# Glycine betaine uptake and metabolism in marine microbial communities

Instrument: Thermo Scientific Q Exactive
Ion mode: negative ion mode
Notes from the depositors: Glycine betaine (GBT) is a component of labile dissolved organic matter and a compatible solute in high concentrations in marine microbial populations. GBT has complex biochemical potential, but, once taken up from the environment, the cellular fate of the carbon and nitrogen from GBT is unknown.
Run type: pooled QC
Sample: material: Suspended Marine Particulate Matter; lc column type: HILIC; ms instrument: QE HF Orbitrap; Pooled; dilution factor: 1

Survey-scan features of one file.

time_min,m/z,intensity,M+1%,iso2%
3.35,121.0509,3.9e5,-,-
3.35,68.0130,3.7e5,-,-
3.35,136.0508,3.6e5,-,-
3.35,163.0617,3.2e5,-,-
3.35,186.0781,2.2e5,-,-
3.35,159.0668,2.0e5,-,-
3.35,162.0666,2.0e5,-,-
3.35,347.8862,9.4e4,-,-
3.35,92.0495,8.7e4,-,-
3.35,154.0866,8.4e4,-,-
3.36,138.0188,1.7e5,-,-
3.36,141.0005,8.5e4,-,-
3.38,82.0399,6.2e5,-,-
3.38,65.0134,5.9e5,-,-
3.38,92.0243,4.2e5,-,-
3.38,133.0511,3.1e5,-,-
3.38,171.0668,2.7e5,-,-
3.38,110.0349,2.1e5,-,-
3.38,131.0354,2.0e5,-,-
3.38,228.0757,1.9e5,-,-
3.38,173.0826,1.5e5,-,-
3.41,61.0050,1.8e5,-,-
3.41,96.0080,1.4e5,-,-
3.41,177.0776,1.2e5,-,-
3.41,117.0183,9.4e4,-,-
3.43,132.0558,5.9e5,-,-
3.43,118.0401,2.4e5,-,-
3.44,148.0508,2.8e5,-,-
3.44,133.9908,2.2e5,-,-
3.44,125.0347,2.2e5,-,-
3.44,134.8939,9.6e4,-,-
3.46,227.2015,1.3e5,-,-
3.46,143.9148,1.1e5,-,-
3.49,169.0525,1.3e5,-,-
3.51,115.0391,1.1e5,-,-
3.55,84.0080,2.6e5,-,-
3.55,102.0550,1.3e5,-,-
3.55,239.1400,9.1e4,-,-
3.60,65.0134,3.5e5,-,-
3.60,61.0272,3.1e5,-,-
3.60,336.3276,1.2e5,-,-
3.60,171.1021,1.1e5,-,-
3.63,133.0511,2.4e5,-,-
3.65,194.9055,2.7e5,-,-
3.65,115.0027,1.3e5,-,-
3.66,144.9746,1.1e5,-,-
3.71,175.0620,1.8e5,-,-
3.73,61.0270,3.1e5,-,-
3.73,147.0667,1.8e5,-,-
3.73,159.0668,1.7e5,-,-
3.74,154.0867,1.2e5,-,-
3.74,227.2016,1.0e5,-,-
3.77,91.0291,6.8e5,-,-
3.77,132.0558,6.6e5,-,-
3.77,65.0134,5.3e5,-,-
3.77,111.0553,2.8e5,-,-
3.77,68.0130,2.8e5,-,-
3.77,150.0665,2.7e5,-,-
3.77,110.0349,2.4e5,-,-
3.77,186.0781,2.2e5,-,-
3.77,184.0068,1.4e5,-,-
3.79,146.0238,1.1e5,-,-
3.81,228.0705,2.1e5,-,-
3.82,117.0183,9.9e4,-,-
3.84,157.0512,2.7e5,-,-
3.84,173.0827,1.7e5,-,-
3.84,165.0187,1.5e5,-,-
3.85,239.1402,9.6e4,-,-
3.87,114.9352,6.5e5,-,-
3.87,143.0705,1.1e5,-,-
3.87,101.0234,9.9e4,-,-
3.90,110.9747,5.4e5,-,-
3.92,105.9349,1.5e5,-,-
3.93,60.9668,3.3e5,-,-
3.98,84.9501,3.2e5,-,-
3.98,144.9747,1.4e5,-,-
4.00,129.0912,1.4e5,-,-
4.01,129.0548,1.7e5,-,-
4.04,61.0170,5.6e5,-,-
4.04,60.9668,2.6e5,-,-
4.04,99.9247,1.3e5,-,-
4.04,138.0188,1.2e5,-,-
4.04,96.0080,1.1e5,-,-
4.06,60.9567,3.5e5,-,-
4.06,171.0668,2.8e5,-,-
4.07,186.0065,3.9e5,-,-
4.07,213.0119,2.3e5,-,-
4.09,184.0069,1.3e5,-,-
4.10,65.9973,3.2e5,-,-
4.10,136.0507,3.2e5,-,-
4.10,228.0668,2.0e5,-,-
4.10,147.0668,1.8e5,-,-
4.10,173.0826,1.6e5,-,-
4.12,87.0440,3.8e5,-,-
4.12,158.0075,2.7e5,-,-
4.14,92.0243,6.2e5,-,-
4.14,105.0447,4.6e5,-,-
4.14,120.0557,3.9e5,-,-
4.14,123.0554,3.9e5,-,-
4.14,68.0130,3.6e5,-,-
